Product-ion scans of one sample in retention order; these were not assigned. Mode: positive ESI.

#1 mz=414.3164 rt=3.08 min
- large (>25%): 367.280
- small (<25%): 269.251 275.257 311.290 327.290 345.300 347.296 377.334 395.294 395.366 397.326 397.345 402.357 412.310 412.337 414.316

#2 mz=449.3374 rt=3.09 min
- large (>25%): 367.281
- small (<25%): 59.062 269.245 275.258 311.298 315.229 327.285 347.294 389.260 397.330 402.358 412.308 412.454 414.269 414.356 449.333

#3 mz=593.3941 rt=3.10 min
- large (>25%): 161.132 363.173 367.283 419.229 449.317 475.298 573.325 573.405
- small (<25%): 59.062 251.052 307.106 402.363 414.266 449.277 449.356 478.375 573.430 573.464

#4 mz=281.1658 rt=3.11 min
- large (>25%): 149.023 150.026 151.028
- small (<25%): 57.072 121.030 122.031 123.034 205.084 206.092 207.090 207.103

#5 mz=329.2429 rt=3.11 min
- large (>25%): 149.022 150.026 151.028 329.242
- small (<25%): 98.985 121.025 123.050 174.988 176.994 205.086 206.087 207.091 281.095 281.163 281.212

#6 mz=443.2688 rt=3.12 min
- large (>25%): 351.308 443.267
- small (<25%): 309.208 323.225 327.220 329.242 341.236 345.233 359.247 383.246 405.355 422.380

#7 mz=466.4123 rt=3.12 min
- large (>25%): 327.220 341.237 351.307 443.269
- small (<25%): 253.256 323.220 329.244 342.237 345.233 359.244 383.251 401.255 405.359 422.366 443.329 449.280 449.373 466.409

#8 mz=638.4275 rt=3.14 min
- large (>25%): 59.063 219.174 597.399 631.367 638.425
- small (<25%): 203.140 468.380 526.182 580.371 582.242 597.311 621.305 621.342 631.318 631.439 631.485

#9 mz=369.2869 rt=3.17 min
- large (>25%): 149.024 369.289
- small (<25%): 205.081 209.084 219.060 279.091 279.157 302.144 302.306 351.300

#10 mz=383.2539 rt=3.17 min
- large (>25%): 341.235 369.289 383.255
- small (<25%): 149.024 302.145 302.306 323.225 359.248

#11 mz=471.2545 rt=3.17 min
- large (>25%): 369.287 413.266 471.255
- small (<25%): 301.141 302.145 341.237 359.250 383.255 383.324 413.330

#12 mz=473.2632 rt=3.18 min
- large (>25%): 413.266 471.256
- small (<25%): 59.063 301.145 341.239 359.248 369.289 383.258 383.328 413.322 471.353 473.262

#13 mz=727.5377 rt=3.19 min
- large (>25%): 667.519 719.562
- small (<25%): 309.210 327.222 341.234 383.249 443.268 602.356 607.495 727.539

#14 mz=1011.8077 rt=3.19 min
- large (>25%): 667.518 1011.813
- small (<25%): 327.220 345.232 383.248 443.268 719.562 727.540

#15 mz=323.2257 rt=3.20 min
- large (>25%): 323.225
- small (<25%): 56.967 59.062 119.013 135.118 161.133 183.066 209.092 215.091 243.132 259.118 261.136

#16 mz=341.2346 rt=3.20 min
- large (>25%): 327.289 341.235
- small (<25%): 253.255 323.226 327.078 327.110 327.173

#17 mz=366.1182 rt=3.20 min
- large (>25%): 88.113 327.288 341.239 359.245
- small (<25%): 271.263 323.222 323.242 323.263 327.084 327.146 327.235 341.090 341.158 341.309 345.234 355.253 361.255 363.237

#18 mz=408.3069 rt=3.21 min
- large (>25%): 149.024 250.177 327.291 341.237 391.284 408.310
- small (<25%): 167.034 195.125 221.173 236.161 266.174 323.221 359.249 361.283 362.303 366.285 401.210 401.313

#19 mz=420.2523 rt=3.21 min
- large (>25%): 149.023 236.161 250.177 327.289 338.201 341.236 356.211 361.279 362.300 374.223 391.287 408.313
- small (<25%): 167.035 266.166 359.244 379.222 379.237 401.329

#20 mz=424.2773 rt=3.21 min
- large (>25%): 341.236 359.247
- small (<25%): 149.025 236.162 250.180 323.226 327.291 338.200 356.212 361.283 364.254 374.225 379.227 383.247 391.287 401.219 401.262 408.315

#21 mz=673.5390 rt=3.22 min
- large (>25%): 329.243 618.331 673.536
- small (<25%): 367.281

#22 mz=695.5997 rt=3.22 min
- large (>25%): 329.243 618.331 673.531
- small (<25%): 59.063 351.307 367.282 389.261 580.534 631.514

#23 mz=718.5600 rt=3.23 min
- large (>25%): 329.243 351.310 618.329 673.532 695.383 718.555
- small (<25%): 367.285 389.267 580.539 631.509 677.465 695.487 695.558 695.602

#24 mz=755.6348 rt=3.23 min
- large (>25%): 329.243 618.324 673.539 695.372 718.566
- small (<25%): 59.062 351.310 367.281 411.246 580.540 631.513 637.358 673.433 695.488 695.533 695.607 718.442 718.486

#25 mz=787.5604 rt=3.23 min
- large (>25%): 329.243 618.331 673.533 695.384 718.566
- small (<25%): 351.310 443.256 580.535 695.501 695.608 718.387 718.479 755.359 755.420 755.553 755.597 755.635 787.565

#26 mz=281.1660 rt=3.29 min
- large (>25%): 149.023 150.027 151.028
- small (<25%): 65.040 121.028 122.031 123.036 206.088 207.089 239.154 281.163

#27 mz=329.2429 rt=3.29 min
- large (>25%): 149.024 150.026 151.029 329.245
- small (<25%): 59.064 98.990 121.028 122.033 123.034 174.990 205.084 206.085 207.093 281.123 281.160

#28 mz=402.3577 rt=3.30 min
- large (>25%): 149.023 391.287 393.295
- small (<25%): 129.055 150.026 151.029 167.034 168.035 169.036 174.148 279.161 280.162 283.262 367.323 385.328 393.338 402.355

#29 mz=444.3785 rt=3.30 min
- large (>25%): 59.063 149.023 150.027 385.330 391.281 393.296 402.362
- small (<25%): 151.029 167.030 167.042 174.149 179.113 269.247 279.159 329.236 342.241 393.357 444.378

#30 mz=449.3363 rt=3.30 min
- large (>25%): 59.063 449.338
- small (<25%): 149.023 342.240 385.330 391.283 393.299 402.360 444.389

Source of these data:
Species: Mus musculus
This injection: genotype: wild type; time: 1 year old; material: retinal tissue
Data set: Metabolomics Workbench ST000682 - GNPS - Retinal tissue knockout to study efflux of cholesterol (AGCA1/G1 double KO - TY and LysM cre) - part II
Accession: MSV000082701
